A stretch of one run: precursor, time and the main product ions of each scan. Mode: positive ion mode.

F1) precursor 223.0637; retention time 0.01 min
223.0637:100|98.9766:19|122.4198:19
66.4824:17|113.1899:17|107.8392:16
58.9126:16|53.7687:15|50.8542:15
52.3779:14|50.4165:12

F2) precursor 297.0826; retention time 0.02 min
283.0300:100|281.0518:32|266.9985:22
91.0580:20|219.8140:16|225.1868:16
110.9721:15|170.0200:15|102.9194:14
106.8654:14

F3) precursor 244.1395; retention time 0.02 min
119.0191:100|161.0658:74|179.0764:61
137.0296:60|142.0350:54|160.0452:24
101.0090:10|161.0418:5|184.0819:5
179.0527:4|183.1136:3

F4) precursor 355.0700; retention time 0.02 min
91.0580:100|285.0100:45|73.0475:18
197.8359:15|355.0691:15|76.8758:14

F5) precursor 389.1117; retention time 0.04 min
75.8384:100|140.6943:98|356.7063:95
67.1717:89|139.4694:89|57.5732:81

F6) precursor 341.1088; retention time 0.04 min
299.0600:100|62.0414:21|123.9879:20
254.0453:18|211.1845:18|159.0210:18
150.9296:18|151.2004:17|270.9699:17
337.0832:16|55.0237:14

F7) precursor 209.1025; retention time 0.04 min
167.0555:100|135.0803:43|209.1014:8
167.1184:6|198.1340:6|187.2137:6
149.0234:6|115.8528:5|149.0448:5
56.9124:5

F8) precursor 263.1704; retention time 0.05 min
119.0191:100|161.0659:94|179.0761:77
137.0295:56|142.0448:16|183.2000:15

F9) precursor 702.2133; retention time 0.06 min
299.0631:100|359.0296:83|295.1038:72
280.0062:67|98.0362:65|93.9868:61
70.9176:58

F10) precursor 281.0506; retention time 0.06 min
136.6934:100|240.3628:91|201.3220:84
66.0840:83|266.6617:83|244.4125:83
233.2190:81|55.2599:66

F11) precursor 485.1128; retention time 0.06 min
353.9171:100|350.6320:95|265.7061:92
130.3070:91|80.9070:87|109.2540:86
60.6768:83|140.4364:80|84.6122:77

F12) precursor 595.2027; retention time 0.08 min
59.0612:100|165.6582:74|94.3969:70
55.5027:68|184.9850:68|103.9253:67
65.4138:67|175.5662:64|60.4617:60
62.5827:59|133.6075:58|91.2576:54

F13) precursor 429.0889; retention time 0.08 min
359.0261:100|202.0897:63|249.2334:58
58.4168:54|140.7797:51|70.4876:47
67.2433:47

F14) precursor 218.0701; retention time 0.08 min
134.9955:100|138.0109:58|162.3995:47
69.7337:43|67.0574:43|55.3860:37

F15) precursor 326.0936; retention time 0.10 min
261.0306:100|209.3437:16|89.5502:16
89.7565:16|250.1390:16|64.7390:16
75.1386:16|75.0929:15|79.5727:15
54.1363:14|60.5464:14

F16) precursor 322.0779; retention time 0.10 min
299.0625:100|171.0359:48|268.9579:48
122.9539:47|297.8654:45|194.7861:43
260.7329:40

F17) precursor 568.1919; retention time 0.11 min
508.3658:100|533.6851:94|517.1934:87
239.2835:83|201.1865:80|68.0042:63
81.9057:62

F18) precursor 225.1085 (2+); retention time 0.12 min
142.0349:100|119.0191:61|160.0454:53
137.0295:36|161.0658:35|179.0764:34
227.0399:9|101.0090:8|184.0818:4
207.1497:3|162.3644:2|97.3823:2

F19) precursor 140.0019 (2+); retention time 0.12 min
116.9862:100|134.9965:95|98.9759:72
153.0066:28|56.9656:15|116.9723:13
92.1553:9|135.0501:9|70.0657:6
94.8195:5|74.9943:5|72.1200:5
104.2431:5|88.4564:5

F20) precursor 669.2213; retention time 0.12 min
138.6073:100|260.5237:88|164.8528:87
80.8474:85|119.5863:81|238.9460:79
116.5464:78|144.2796:76|59.0610:75
127.5477:74

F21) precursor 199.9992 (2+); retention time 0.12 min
134.9964:100|116.9862:87|98.9758:65
176.9830:50|153.0069:28|153.9670:17
114.9830:11|135.0506:11|158.0118:11
56.9656:8|132.9934:8|194.9937:7
176.0247:5|95.0464:5

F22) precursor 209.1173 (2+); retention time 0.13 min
167.0555:100|135.0803:41|149.0237:11
149.0450:8|185.5640:6|128.6269:6
75.7584:6|166.2795:5|207.1317:5
58.4371:5|50.3493:4

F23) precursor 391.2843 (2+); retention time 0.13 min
149.0233:100|388.9172:26|233.5198:25
87.7380:25|305.7130:25|90.2449:24
322.3092:24|164.5924:24|198.8318:24
168.6583:24|175.9439:23|182.0967:23
88.7912:22|65.8111:22

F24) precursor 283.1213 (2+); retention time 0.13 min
225.0426:100|223.0640:52|227.0220:10
303.7856:9|89.1460:8|215.7704:8
88.0019:8|75.7876:8|60.5729:7
63.9110:7|55.5914:6|54.5869:6
51.7657:5

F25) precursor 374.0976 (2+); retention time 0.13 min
91.0579:100|218.6601:44|143.4582:44
88.3758:42|93.0554:42|209.1683:41
150.8448:41

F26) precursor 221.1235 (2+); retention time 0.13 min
119.0193:100|161.0658:46|165.3886:40
102.0351:35|56.5771:33

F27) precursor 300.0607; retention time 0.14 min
300.0610:100|268.7255:52|134.0964:52
120.9264:49|65.0678:46|128.1542:45
108.8811:42

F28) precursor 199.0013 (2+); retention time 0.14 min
175.9853:100|134.9968:74|116.9721:58
116.9861:37|176.0235:31|98.9757:26
68.7821:16

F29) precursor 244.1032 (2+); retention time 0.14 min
119.0191:100|179.0763:85|161.0658:75
142.0348:66|137.0295:63|160.0456:29
101.0090:11|161.0412:7|184.0818:6
179.0401:3|241.4555:3|235.2172:3
185.1551:3|184.1768:3

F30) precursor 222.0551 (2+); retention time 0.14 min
116.9860:100|134.9965:99|98.9759:93
158.0125:53|153.0074:25|176.0225:20
140.0022:19|146.4008:10|190.5156:9
138.6622:9|50.1153:8|56.3962:8
159.9606:8|88.8689:8

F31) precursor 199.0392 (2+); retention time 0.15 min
175.9856:100|116.9722:51|116.9863:30
134.9970:21|131.9960:20|212.4505:19
187.9775:16|92.1552:16|133.3251:15
209.9336:14|67.1788:14|133.2098:14
61.5795:14|70.4823:13

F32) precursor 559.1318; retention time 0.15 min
285.1068:100|555.4886:90|103.0227:83
151.1349:82|138.1002:79

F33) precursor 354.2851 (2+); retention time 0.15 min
103.0756:100|350.6001:36|109.7692:31
82.4063:28|86.2104:27|58.8613:27
66.4988:26|51.5823:26

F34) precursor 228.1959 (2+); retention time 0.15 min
109.1019:100|137.2960:89|205.7189:85
95.0860:85|117.5796:85|86.7700:84
192.1859:82|66.1541:76|58.8100:75
55.4226:71|56.3680:70

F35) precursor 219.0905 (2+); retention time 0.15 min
134.9966:100|116.9861:80|98.9760:50
164.8309:22|85.6813:22|73.8565:21
91.3535:21|67.3085:21|62.8007:19

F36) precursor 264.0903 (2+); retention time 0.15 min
225.0426:100|223.0634:58|162.0673:12
132.0764:11|185.5592:10|98.2684:9
116.1881:9|121.3716:9|75.1587:9
95.0670:8|85.4774:8|54.3328:8
57.5480:8|91.7599:8

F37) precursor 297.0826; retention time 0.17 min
283.0309:100|181.0082:62|162.9982:51
281.0514:43|91.0575:37|266.9987:30
82.9454:25|80.9485:21|234.8961:20
62.9826:20|122.1320:19

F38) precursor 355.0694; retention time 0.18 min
91.0580:100|191.0405:89|285.0087:83
181.0085:67|62.9826:47|80.9485:35
355.0695:27|96.9223:26|162.9974:20
350.2903:15|178.8986:15|174.8205:14
94.9131:13

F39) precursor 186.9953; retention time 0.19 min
104.9927:100

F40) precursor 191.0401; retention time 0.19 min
191.0402:100|173.0297:14|62.9826:3
167.0553:1|149.0229:1

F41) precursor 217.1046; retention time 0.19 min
217.1046:100|135.0029:3|98.9194:2
80.9484:1|96.9225:1|176.0656:1
82.9456:1|62.9827:1

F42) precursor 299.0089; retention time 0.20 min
135.0029:100|62.9825:8|80.9485:3
104.9927:2

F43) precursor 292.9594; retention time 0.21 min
128.9536:100

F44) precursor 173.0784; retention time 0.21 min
173.0784:100|109.1018:3|104.9926:3
67.0550:2|121.1619:2|72.0815:2
106.0501:1|90.9777:1|128.9329:1
54.0093:1

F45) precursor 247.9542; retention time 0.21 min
82.9456:100|104.9927:43|105.9960:40
80.9488:4|58.0618:4|53.0044:3

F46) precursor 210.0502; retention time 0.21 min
210.0500:100|168.0549:15|146.0193:11
151.0475:10|102.1289:9|83.9490:9

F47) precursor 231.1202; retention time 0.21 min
231.1199:100|80.9485:40|104.9926:14
62.9825:14|149.0179:10|153.0481:9
118.1020:7|181.8270:7|171.9174:7
151.9955:7|72.8781:6|59.0856:5

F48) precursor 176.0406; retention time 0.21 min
134.0188:100|135.0028:72|176.0411:46
86.9936:26|158.0299:14|107.0282:10
67.0381:9|54.0201:8

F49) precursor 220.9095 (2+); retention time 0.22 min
80.9485:100|104.9927:9

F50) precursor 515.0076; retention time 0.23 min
186.9953:100|104.9927:85|268.9983:40
128.9536:23|80.9485:5

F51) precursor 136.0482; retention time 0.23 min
136.0481:100|91.0551:1

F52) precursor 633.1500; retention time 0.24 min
128.9536:100|104.9928:91|186.9954:86
244.9539:78|246.9503:65|268.9983:63
80.9484:51|82.9455:50|633.1476:43
292.9608:16|222.9072:13|234.9825:10
436.3528:10|109.9460:10

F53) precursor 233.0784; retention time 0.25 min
233.0791:100|62.9827:19|174.9966:18
82.9457:13|192.0430:10|80.9487:9
110.0481:9|194.1001:9

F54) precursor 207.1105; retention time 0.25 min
207.1107:100|62.9825:13|166.0843:11
80.9483:7|53.8921:6

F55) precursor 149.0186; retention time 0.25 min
62.9826:100|105.0340:23|113.9643:4
129.0456:3|55.0362:2

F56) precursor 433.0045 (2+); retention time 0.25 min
104.9927:100|186.9953:58|80.9485:20
128.9535:9|268.9986:8|82.9457:8
198.8623:5|138.9067:2|196.8654:2

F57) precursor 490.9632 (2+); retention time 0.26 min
80.9485:100|104.9927:98|186.9954:72
244.9539:40|128.9535:27|268.9980:21
82.9456:15|198.8621:14|140.9033:11
138.9065:11|256.8206:11|196.8651:8
162.9510:6|258.8179:5

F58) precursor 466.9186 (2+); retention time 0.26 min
80.9486:100|104.9927:96|244.9539:66
186.9954:43|128.9535:21|162.9509:12
220.9100:6|268.9976:6|79.4357:2
275.0185:2|149.0186:2|71.7736:2

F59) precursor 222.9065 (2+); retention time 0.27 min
80.9485:100|82.9456:97|104.9927:22
225.0427:17|164.9203:5|140.9036:3
227.0219:2

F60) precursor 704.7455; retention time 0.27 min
128.9535:100|222.9062:89|80.9484:84
244.9546:74|96.9223:68|246.9513:65
260.9295:48|660.1066:47|82.9455:46
474.7792:46|191.0405:44|335.9008:43
381.7451:38

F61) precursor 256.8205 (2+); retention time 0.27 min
80.9485:100|82.9456:34|140.9036:6
138.9064:6

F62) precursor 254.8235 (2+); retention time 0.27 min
80.9485:100|138.9064:9

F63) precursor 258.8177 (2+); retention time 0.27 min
82.9456:100|80.9485:97|140.9035:12
154.9691:6|138.9064:2|142.9007:2

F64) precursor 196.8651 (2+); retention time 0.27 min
80.9485:100

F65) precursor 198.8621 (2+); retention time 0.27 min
80.9485:100|82.9456:53

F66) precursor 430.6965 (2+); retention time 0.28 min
80.9485:100|196.8647:18|82.9456:16
138.9064:13|198.8618:12|256.8200:8
254.8235:6|140.9037:5|135.0028:2

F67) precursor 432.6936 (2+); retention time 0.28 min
104.9927:100|80.9485:84|186.9953:59
82.9455:33|198.8622:17|256.8203:11
128.9536:10|138.9064:10|140.9035:9
196.8647:9|268.9977:6|200.8594:4
258.8172:3

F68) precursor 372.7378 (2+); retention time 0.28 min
80.9486:100|138.9065:22|82.9456:20
196.8649:16|198.8622:14|140.9035:10
91.0578:6|256.8207:4|287.0068:3
254.8241:2

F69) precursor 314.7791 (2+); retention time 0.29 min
80.9486:100|82.9456:22|138.9064:7
198.8623:5|196.8654:4|140.9031:4

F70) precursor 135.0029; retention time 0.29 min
135.0030:100|62.9826:37|104.9927:13
107.0859:4|114.9498:3

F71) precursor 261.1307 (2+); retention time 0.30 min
261.1309:100|96.9223:54|82.9456:14
62.9826:14|80.9486:8|120.9666:2

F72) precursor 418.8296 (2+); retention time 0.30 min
80.9485:100|104.9927:29|220.9096:25
244.9542:9|196.8649:8|128.9535:7
186.9955:6|138.9065:5|162.9508:4

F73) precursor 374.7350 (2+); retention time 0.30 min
80.9485:100|128.9536:88|82.9456:44
198.8624:23|140.9038:20|138.9064:13
200.8594:6|196.8649:5|210.0505:4
256.8200:4|386.9973:3|221.9892:3
152.9326:3|90.9715:3

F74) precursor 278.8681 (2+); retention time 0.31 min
80.9485:100|104.9928:9|138.9063:4
62.9825:2|220.9093:2

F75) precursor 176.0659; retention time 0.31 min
134.0189:100|176.0654:48|135.0029:33
86.9939:19|158.0305:15|62.9826:5
143.0072:4

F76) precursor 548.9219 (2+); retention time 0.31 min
104.9927:100|244.9539:81|80.9485:79
186.9953:64|128.9536:47|268.9977:20
162.9504:12|198.8627:4|191.0398:4
268.9145:4|220.9098:4|92.1607:4
196.8644:3|82.9457:2

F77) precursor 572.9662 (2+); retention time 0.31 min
186.9954:100|104.9927:94|244.9539:63
268.9981:54|128.9536:51|80.9485:40
292.9590:6|162.9507:4|268.9169:3
82.9458:2|249.8993:2|299.8770:2
507.8798:2|92.1558:2

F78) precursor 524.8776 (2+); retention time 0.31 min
104.9927:100|80.9485:95|244.9538:82
128.9535:49|186.9951:43|220.9092:19
162.9504:18|268.9979:10|453.6377:4
443.9265:3|452.4543:3|230.7192:3
371.1281:3|74.6607:2

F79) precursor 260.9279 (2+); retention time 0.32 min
96.9223:100|62.9826:30|82.9455:12
80.9485:7|120.9663:4

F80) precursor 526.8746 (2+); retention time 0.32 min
104.9927:100|80.9486:74|128.9537:73
244.9541:69|186.9952:50|82.9455:38
246.9511:31|222.9068:16|162.9513:13
220.9092:11|268.9980:10|198.5729:5
164.9470:4|349.1914:4

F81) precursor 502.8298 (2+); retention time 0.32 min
80.9485:100|104.9927:94|128.9536:71
244.9537:40|82.9454:26|220.9091:25
186.9950:25|222.9068:19|246.9512:15
162.9502:11|342.5233:6|141.2166:5
196.1584:5|460.5471:5

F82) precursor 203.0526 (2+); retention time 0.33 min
203.0525:100|62.9826:58|80.9486:3
82.9454:3|120.9664:2|92.1558:1

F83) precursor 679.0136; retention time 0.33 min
268.9983:100|186.9954:84|104.9928:50
128.9536:39|292.9593:14|80.9486:4
244.9520:3|433.0041:2

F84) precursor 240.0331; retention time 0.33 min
158.0300:100|80.9483:9|208.1308:7
82.9455:4

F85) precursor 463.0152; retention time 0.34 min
135.0029:100|128.9537:28|91.0579:12
299.0601:11|98.9194:10|104.9927:9
223.0636:8|225.0428:7|359.0299:7
62.9825:6|96.9219:6|167.0548:6
202.9431:5|296.1737:5

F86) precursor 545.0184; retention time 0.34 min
135.0029:100|128.9538:36|104.9927:20
299.0082:14|186.9957:10|144.9272:8
96.9223:7|375.3179:5|335.0728:5
259.2032:5|62.9826:5|55.9293:4
65.9842:4

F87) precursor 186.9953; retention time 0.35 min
104.9927:100

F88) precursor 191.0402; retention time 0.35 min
191.0402:100|173.0297:14|167.0556:2
62.9825:2|143.8602:1|72.8921:1

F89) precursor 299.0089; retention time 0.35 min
135.0029:100|104.9926:3|62.9825:3

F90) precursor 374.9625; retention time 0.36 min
128.9536:100

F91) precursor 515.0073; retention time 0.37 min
186.9953:100|104.9927:87|268.9983:43
128.9536:28

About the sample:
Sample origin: Homo sapiens
Instrument: Thermo Scientific Q Exactive Orbitrap
Sample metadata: method: lipidomics positive mode; treatment: intracerebroventricular transplantation of allogeneic neural stem cells; material: cerebrospinal fluid; clinical group: secondary progressive multiple sclerosis; time: run-in start (before transplantation); time group: START
Data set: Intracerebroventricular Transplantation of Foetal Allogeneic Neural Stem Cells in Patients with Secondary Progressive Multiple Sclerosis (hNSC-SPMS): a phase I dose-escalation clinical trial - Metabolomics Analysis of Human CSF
